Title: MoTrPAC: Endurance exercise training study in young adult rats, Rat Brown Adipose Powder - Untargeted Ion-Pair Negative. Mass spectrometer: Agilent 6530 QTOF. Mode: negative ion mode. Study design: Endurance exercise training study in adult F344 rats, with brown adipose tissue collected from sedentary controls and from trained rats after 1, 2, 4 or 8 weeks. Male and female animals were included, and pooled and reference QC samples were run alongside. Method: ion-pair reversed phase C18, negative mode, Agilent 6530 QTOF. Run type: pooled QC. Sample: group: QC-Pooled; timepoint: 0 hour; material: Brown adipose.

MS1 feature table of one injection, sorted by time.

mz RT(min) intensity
848.548 16.04 2.8e3
578.366 16.04 2.6e3
523.327 16.04 2.4e3
309.280 16.04 2.2e3
293.249 16.06 2.3e3
948.552 16.06 2.2e3
506.325 16.08 5.3e3
1056.819 16.08 4.3e3
945.576 16.08 3.3e3
437.145 16.09 6.9e3
618.432 16.09 5.5e3
811.676 16.09 5.0e3
425.188 16.09 4.6e3
504.218 16.09 2.7e3
507.191 16.09 2.4e3
942.604 16.09 2.2e3
608.394 16.11 3.9e3
549.343 16.11 3.6e3
612.356 16.11 3.1e3
434.170 16.11 2.4e3
1051.516 16.11 2.4e3
630.388 16.11 2.1e3
611.368 16.13 6.6e3
1180.194 16.14 9.6e3
559.470 16.16 5.6e3
528.474 16.16 2.2e3
537.489 16.18 8.0e3
416.242 16.19 1.0e4
854.627 16.19 4.1e3
889.588 16.19 3.7e3
669.459 16.19 3.3e3
732.454 16.19 2.9e3
413.267 16.21 6.4e3
886.612 16.21 4.0e3
465.156 16.21 4.0e3
533.208 16.21 3.6e3
717.506 16.21 3.3e3
939.740 16.21 3.0e3
755.442 16.21 2.2e3
613.530 16.21 2.2e3
720.481 16.21 2.1e3
614.523 16.21 2.1e3
463.160 16.23 1.1e4
889.724 16.23 1.0e4
451.204 16.23 7.4e3
752.467 16.23 2.9e3
971.727 16.23 2.4e3
527.258 16.23 2.2e3
536.182 16.23 2.2e3
749.495 16.23 2.2e3
611.544 16.24 4.5e3
530.233 16.24 3.4e3
460.185 16.24 2.5e3
854.301 16.28 2.1e3
634.270 16.29 5.5e3
596.393 16.29 4.5e3
549.294 16.31 6.1e3
719.248 16.31 5.7e3
578.351 16.31 5.1e3
804.225 16.31 4.0e3
889.202 16.31 3.0e3
974.180 16.31 2.8e3
439.329 16.34 4.1e3
373.296 16.34 3.5e3
351.252 16.34 3.2e3
418.300 16.34 2.7e3
354.227 16.34 2.3e3
569.357 16.38 2.7e3
494.305 16.39 4.3e3
492.320 16.39 3.7e3
352.246 16.39 2.2e3
708.327 16.41 3.1e3
391.292 16.41 2.4e3
445.368 16.43 8.5e3
604.364 16.43 5.9e3
444.315 16.44 3.8e3
443.248 16.44 3.0e3
495.303 16.44 2.1e3
392.241 16.46 8.8e3
389.267 16.46 7.9e3
854.301 16.46 2.9e3
684.346 16.46 2.6e3
467.287 16.48 4.6e3
596.393 16.48 4.6e3
386.328 16.48 3.5e3
867.538 16.51 4.3e3
649.366 16.51 2.3e3
357.280 16.52 3.4e3
354.226 16.54 5.1e3
351.253 16.54 3.7e3
848.555 16.54 2.8e3
417.322 16.54 2.4e3
352.248 16.56 2.1e3
494.328 16.57 3.0e3
893.549 16.59 2.4e3
748.486 16.61 2.9e3
877.557 16.61 2.8e3
493.326 16.61 2.7e3
852.543 16.62 3.3e3
571.373 16.62 3.0e3
459.336 16.64 5.3e3
572.313 16.66 2.8e3
380.242 16.67 2.3e3
848.523 16.76 3.0e3
544.281 16.81 5.4e3
333.280 16.82 6.9e3
590.392 16.82 2.2e3
636.337 16.84 9.1e3
806.292 16.84 5.6e3
721.315 16.84 5.3e3
891.270 16.84 4.4e3
976.247 16.84 3.2e3
494.332 16.84 2.1e3
1061.226 16.86 2.3e3
848.534 16.87 3.6e3
886.578 16.87 2.1e3
369.302 16.89 2.4e3
613.384 16.92 5.8e3
610.408 16.92 2.6e3
640.371 16.94 8.9e3
577.375 16.94 7.7e3
662.351 16.94 2.3e3
484.278 16.96 3.0e3
985.831 17.06 9.3e3
447.271 17.06 8.5e3
463.289 17.06 8.1e3
671.521 17.06 7.0e3
453.219 17.06 5.5e3
613.559 17.06 4.8e3
674.495 17.06 4.3e3
359.295 17.06 3.5e3
895.771 17.06 3.1e3
983.815 17.06 3.1e3
462.201 17.06 2.2e3
465.175 17.07 6.2e3
1029.874 17.07 4.3e3
535.222 17.07 3.3e3
1012.861 17.07 3.1e3
532.248 17.07 2.7e3
763.581 17.14 8.3e3
572.313 17.14 3.9e3
615.534 17.16 4.6e3
593.552 17.16 4.4e3
619.567 17.17 4.2e3
641.552 17.17 4.1e3
1011.858 17.17 3.5e3
877.566 17.17 2.6e3
605.407 17.17 2.6e3
977.912 17.19 9.8e3
668.405 17.19 4.0e3
491.192 17.19 2.6e3
833.566 17.19 2.3e3
473.287 17.19 2.2e3
476.261 17.21 3.2e3
383.317 17.22 2.2e3
897.492 17.24 2.3e3
409.311 17.27 9.4e3
923.506 17.29 1.1e4
446.331 17.29 3.9e3
945.493 17.29 2.2e3
463.289 17.31 8.1e3
606.380 17.31 4.9e3
621.401 17.31 3.6e3
590.446 17.32 1.0e4
684.397 17.32 6.1e3
477.307 17.34 2.8e3
472.347 17.37 6.0e3
805.568 17.37 3.4e3
848.527 17.42 4.6e3
